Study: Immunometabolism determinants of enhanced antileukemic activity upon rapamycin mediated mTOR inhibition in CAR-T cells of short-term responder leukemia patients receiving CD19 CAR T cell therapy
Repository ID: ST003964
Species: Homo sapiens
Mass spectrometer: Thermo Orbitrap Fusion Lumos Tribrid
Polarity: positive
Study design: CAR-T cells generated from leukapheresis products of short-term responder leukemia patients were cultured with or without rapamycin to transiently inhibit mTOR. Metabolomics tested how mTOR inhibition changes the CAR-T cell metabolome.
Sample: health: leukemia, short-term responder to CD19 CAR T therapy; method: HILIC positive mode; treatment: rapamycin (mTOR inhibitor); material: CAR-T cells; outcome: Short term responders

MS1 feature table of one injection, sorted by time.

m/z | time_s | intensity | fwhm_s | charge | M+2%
364.9672 | 755 | 2.1e5 | 17 | - | -
260.0531 | 755 | 1.5e5 | 4 | - | -
460.8242 | 756 | 3.5e5 | 16 | - | -
240.9251 | 756 | 3.2e5 | 19 | - | -
386.9492 | 756 | 2.0e5 | 15 | - | -
324.0592 | 757 | 1.4e6 | 7 | 1 | -
102.1277 | 757 | 6.2e5 | 8 | - | -
227.1140 | 758 | 5.2e5 | 5 | 1 | -
358.8761 | 758 | 3.6e5 | 18 | - | -
112.0505 | 758 | 3.6e5 | 7 | - | -
346.0410 | 758 | 3.3e5 | 6 | - | -
293.9076 | 758 | 3.2e5 | 28 | - | -
126.1365 | 758 | 2.2e5 | 137 | - | -
104.9923 | 758 | 3.6e5 | 3 | - | -
386.0472 | 759 | 6.2e5 | 6 | 1 | -
332.8850 | 759 | 6.0e5 | 27 | - | -
152.0567 | 759 | 3.5e5 | 6 | - | -
338.9016 | 759 | 1.7e5 | 19 | - | -
205.0819 | 759 | 1.6e5 | 5 | - | -
291.0826 | 759 | 1.5e5 | 3 | - | -
422.9050 | 759 | 1.3e5 | 13 | - | -
324.9282 | 760 | 4.9e5 | 13 | - | -
350.8955 | 760 | 1.7e5 | 23 | - | -
246.1814 | 760 | 1.2e5 | 6 | - | -
124.0869 | 761 | 4.0e5 | 5 | - | -
664.1163 | 761 | 9.6e5 | 5 | 1 | 6
136.0618 | 761 | 2.9e5 | 16 | - | -
582.0607 | 762 | 4.1e5 | 4 | 1 | -
238.9526 | 762 | 1.5e5 | 62 | - | -
276.1191 | 762 | 1.0e6 | 4 | 1 | -
142.9481 | 762 | 1.0e6 | 24 | - | -
452.8437 | 762 | 2.9e5 | 18 | - | -
298.1012 | 762 | 1.9e5 | 3 | - | -
380.8580 | 762 | 1.6e5 | 14 | - | -
125.1073 | 763 | 5.7e5 | 23 | - | -
305.0012 | 763 | 1.2e5 | 5 | - | -
74.0964 | 763 | 1.1e6 | 13 | - | -
102.1277 | 763 | 6.1e5 | 18 | - | -
104.9923 | 763 | 4.6e5 | 9 | - | -
283.0191 | 763 | 4.2e5 | 7 | 1 | -
262.9070 | 763 | 3.4e5 | 18 | - | -
130.1590 | 763 | 3.2e5 | 23 | - | -
261.0371 | 763 | 3.1e5 | 10 | - | -
354.8668 | 764 | 2.8e5 | 19 | - | -
130.0976 | 764 | 1.7e5 | 4 | - | -
116.0706 | 765 | 2.8e5 | 2 | - | -
243.0266 | 765 | 2.1e5 | 17 | - | -
272.0177 | 765 | 1.8e5 | 27 | - | -
489.1142 | 765 | 1.6e5 | 4 | - | -
294.0059 | 765 | 1.2e5 | 41 | - | -
608.0888 | 766 | 1.2e6 | 4 | 1 | 5
335.0739 | 766 | 9.1e5 | 4 | 1 | -
106.0863 | 766 | 5.6e5 | 12 | - | -
630.0703 | 766 | 4.0e5 | 4 | 1 | -
204.0867 | 766 | 3.6e5 | 4 | - | -
138.0550 | 766 | 3.4e5 | 4 | - | -
186.0762 | 766 | 2.7e5 | 4 | - | -
426.9915 | 766 | 2.3e5 | 5 | - | -
357.0556 | 766 | 1.8e5 | 4 | - | -
96.0444 | 766 | 1.7e5 | 6 | - | -
706.0647 | 766 | 1.6e5 | 4 | - | -
144.0656 | 766 | 1.5e5 | 4 | - | -
110.0713 | 766 | 2.3e5 | 13 | - | -
175.1083 | 766 | 2.3e5 | 6 | - | -
477.0573 | 766 | 1.3e5 | 6 | - | -
127.0978 | 767 | 1.3e6 | 2 | - | -
236.9571 | 767 | 3.7e5 | 72 | - | -
112.0869 | 767 | 3.3e5 | 3 | - | -
506.9959 | 767 | 1.5e5 | 6 | - | -
225.2075 | 767 | 1.2e5 | 36 | - | -
782.1992 | 767 | 1.2e5 | 3 | - | -
170.0925 | 767 | 1.2e5 | 12 | - | -
72.0808 | 768 | 4.6e5 | 3 | - | -
131.1008 | 768 | 3.7e5 | 3 | - | -
111.0553 | 768 | 2.1e5 | 53 | - | -
176.1159 | 768 | 7.1e5 | 8 | 1 | -
295.0780 | 768 | 7.0e5 | 8 | 1 | 5
106.0863 | 768 | 6.6e5 | 27 | - | -
324.0592 | 768 | 5.8e5 | 5 | 1 | -
158.0924 | 768 | 5.2e5 | 8 | 1 | -
273.0371 | 768 | 3.1e5 | 6 | - | -
329.0157 | 768 | 2.2e5 | 8 | - | -
89.1073 | 768 | 1.9e5 | 10 | - | -
179.0908 | 768 | 1.9e5 | 9 | - | -
349.2305 | 768 | 1.8e5 | 6 | - | -
415.0369 | 768 | 1.4e5 | 5 | - | -
313.0297 | 768 | 1.3e5 | 9 | - | -
147.1128 | 769 | 1.1e6 | 2 | - | -
447.0676 | 769 | 6.6e5 | 4 | 1 | -
130.0863 | 769 | 4.7e5 | 2 | - | -
112.0505 | 769 | 3.4e5 | 4 | - | -
317.0599 | 769 | 2.4e5 | 6 | - | -
346.0410 | 769 | 2.4e5 | 5 | - | -
84.0808 | 770 | 5.9e5 | 2 | - | -
72.0808 | 770 | 5.3e5 | 4 | 1 | -
112.0869 | 770 | 5.0e5 | 9 | - | -
174.0876 | 770 | 3.7e5 | 10 | 1 | -
409.0196 | 770 | 1.8e5 | 7 | - | -
177.1232 | 770 | 1.5e5 | 8 | - | -
116.0706 | 770 | 6.2e5 | 5 | - | -
104.9923 | 770 | 4.8e5 | 3 | - | -
148.1081 | 770 | 2.0e5 | 10 | - | -
278.0636 | 770 | 1.8e5 | 6 | - | -
175.1306 | 770 | 1.7e5 | 8 | - | -
457.1306 | 770 | 1.2e5 | 6 | - | -
146.0925 | 771 | 4.9e5 | 12 | 1 | -
169.0948 | 771 | 3.3e5 | 9 | - | -
70.0651 | 771 | 3.3e5 | 11 | - | -
225.0160 | 771 | 2.5e5 | 6 | - | -
128.0819 | 771 | 1.9e5 | 10 | - | -
322.0691 | 771 | 1.2e5 | 3 | - | -
130.0864 | 772 | 1.1e6 | 8 | 1 | -
110.0713 | 772 | 2.6e5 | 25 | - | -
84.0808 | 772 | 6.6e5 | 6 | 1 | -
344.0588 | 772 | 1.7e5 | 5 | - | -
447.1978 | 773 | 2.0e5 | 5 | - | -
295.0685 | 773 | 5.0e5 | 5 | - | -
277.1031 | 773 | 4.5e5 | 5 | 1 | -
275.9252 | 773 | 2.6e5 | 5 | - | -
267.0623 | 773 | 1.4e5 | 5 | - | -
373.9015 | 773 | 1.4e5 | 5 | - | -
584.0885 | 774 | 7.1e5 | 5 | 1 | 5
589.0439 | 774 | 3.2e5 | 5 | 1 | -
322.0771 | 774 | 2.8e5 | 7 | - | -
218.9748 | 774 | 2.7e5 | 5 | - | -
133.0972 | 775 | 1.2e6 | 10 | - | -
116.0706 | 775 | 1.2e6 | 6 | 1 | -
142.9386 | 775 | 5.1e5 | 6 | - | -
426.9912 | 775 | 2.9e5 | 5 | 1 | -
422.0361 | 775 | 2.4e5 | 4 | - | -
262.8880 | 775 | 2.0e5 | 4 | - | -
97.0284 | 775 | 1.7e5 | 4 | - | -
430.8513 | 775 | 1.5e5 | 4 | - | -
332.8751 | 775 | 1.5e5 | 6 | - | -
502.9863 | 775 | 1.4e5 | 5 | - | -
156.0421 | 775 | 4.0e5 | 21 | - | -
81.0447 | 775 | 3.4e5 | 5 | - | -
115.0866 | 775 | 3.0e5 | 11 | - | -
120.9662 | 775 | 2.3e5 | 6 | - | -
132.0768 | 775 | 2.0e5 | 15 | - | -
142.0264 | 776 | 3.5e5 | 21 | - | -
124.0870 | 777 | 3.8e5 | 16 | - | -
356.0757 | 777 | 3.2e5 | 4 | 1 | -
104.9923 | 777 | 5.7e5 | 10 | - | -
444.0313 | 777 | 1.7e5 | 4 | - | -
164.0082 | 777 | 1.2e5 | 17 | - | -
170.0577 | 779 | 2.7e5 | 26 | - | -
155.0791 | 779 | 1.4e5 | 11 | - | -
118.1227 | 779 | 8.3e5 | 10 | - | -
125.1074 | 779 | 6.1e5 | 41 | - | -
216.0146 | 779 | 1.5e5 | 8 | - | -
373.9115 | 779 | 1.4e5 | 28 | - | -
340.0808 | 780 | 5.6e5 | 5 | 1 | -
362.0628 | 780 | 1.9e5 | 4 | - | -
249.0718 | 780 | 1.4e5 | 5 | - | -
74.0964 | 782 | 1.2e6 | 31 | - | -
142.9481 | 782 | 8.5e5 | 31 | - | -
430.8617 | 782 | 4.3e5 | 28 | - | -
240.9251 | 782 | 1.7e5 | 29 | - | -
102.1277 | 783 | 5.6e5 | 8 | - | -
332.8850 | 783 | 4.5e5 | 31 | - | -
291.1302 | 783 | 3.9e5 | 5 | - | -
139.9880 | 784 | 6.6e5 | 143 | - | -
83.0604 | 785 | 1.0e6 | 2 | - | -
202.9942 | 785 | 2.4e5 | 145 | - | -
196.0040 | 785 | 3.9e5 | 96 | 1 | -
262.9070 | 785 | 3.7e5 | 29 | - | -
324.9282 | 785 | 2.9e5 | 22 | - | -
275.9346 | 786 | 8.3e5 | 35 | - | -
263.0132 | 786 | 3.2e5 | 10 | - | -
452.8434 | 786 | 2.3e5 | 27 | - | -
154.9774 | 787 | 4.4e5 | 109 | - | -
293.9454 | 787 | 1.3e5 | 35 | - | -
83.0604 | 788 | 1.0e6 | 3 | - | -
399.1445 | 789 | 2.9e5 | 18 | - | -
156.0768 | 789 | 1.1e6 | 48 | - | -
124.0869 | 789 | 3.7e5 | 11 | - | -
175.9853 | 789 | 2.1e5 | 141 | - | -
350.8955 | 790 | 1.3e5 | 30 | - | -
102.1277 | 791 | 5.5e5 | 18 | - | -
83.0604 | 792 | 1.1e6 | 42 | - | -
102.0913 | 792 | 3.7e5 | 7 | - | -
427.0951 | 793 | 1.3e6 | 7 | 1 | 8
122.0812 | 793 | 2.0e5 | 79 | - | -
449.0770 | 793 | 3.2e5 | 7 | 1 | -
428.0366 | 794 | 2.2e5 | 34 | - | -
367.1392 | 794 | 1.4e5 | 18 | - | -
186.0776 | 794 | 1.4e5 | 20 | - | -
613.1589 | 795 | 2.8e5 | 6 | 1 | -
104.9923 | 796 | 6.0e5 | 11 | - | -
304.0324 | 796 | 3.0e5 | 21 | - | -
152.0473 | 796 | 2.9e5 | 141 | - | -
159.9700 | 796 | 2.6e5 | 144 | - | -
184.0636 | 796 | 1.4e5 | 11 | - | -
102.0914 | 797 | 4.4e5 | 2 | - | -
252.0198 | 797 | 4.0e5 | 141 | - | -
297.9167 | 797 | 1.4e5 | 30 | - | -
124.9998 | 797 | 1.2e5 | 21 | - | -
185.0767 | 798 | 8.4e5 | 25 | - | -
326.0142 | 798 | 2.9e5 | 20 | - | -
